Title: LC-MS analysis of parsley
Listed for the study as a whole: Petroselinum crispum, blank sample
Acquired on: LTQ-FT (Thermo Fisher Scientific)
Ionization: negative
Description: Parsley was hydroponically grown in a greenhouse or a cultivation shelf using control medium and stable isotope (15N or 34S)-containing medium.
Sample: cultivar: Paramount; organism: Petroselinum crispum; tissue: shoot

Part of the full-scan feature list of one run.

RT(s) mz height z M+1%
2184 569.209 4.5e4 1 26
2184 795.332 3.9e4 - -
2184 497.192 3.6e4 - -
2184 817.336 3.3e4 - -
2184 867.307 2.1e4 - -
2184 731.336 2.1e4 - -
2184 812.323 1.6e4 - -
2184 725.287 1.3e4 - -
2184 509.125 1.3e4 - -
2184 801.341 1.2e4 - -
2184 861.370 1.1e4 - -
2184 567.205 1.1e4 - -
2184 419.156 1.1e4 - -
2184 673.117 1.1e4 - -
2184 247.119 1.0e4 - -
2188 587.256 8.8e4 - -
2188 621.297 5.8e4 - -
2188 771.332 5.7e4 1 42
2188 777.335 5.0e4 - -
2188 671.276 4.9e4 - -
2188 799.328 4.9e4 - -
2188 481.195 2.8e4 - -
2188 442.157 2.4e4 - -
2188 455.177 2.2e4 - -
2188 479.213 2.2e4 - -
2188 625.272 2.1e4 - -
2188 757.320 2.0e4 - -
2188 813.340 2.0e4 - -
2188 443.154 1.8e4 - -
2188 759.331 1.6e4 - -
2192 525.218 8.7e4 - -
2192 477.197 7.9e4 1 28
2192 461.109 4.2e4 1 24
2192 479.118 3.6e4 - -
2192 361.150 3.2e4 - -
2192 511.206 3.0e4 - -
2192 503.176 2.4e4 - -
2192 463.185 2.4e4 - -
2192 451.217 2.3e4 - -
2192 687.215 2.3e4 - -
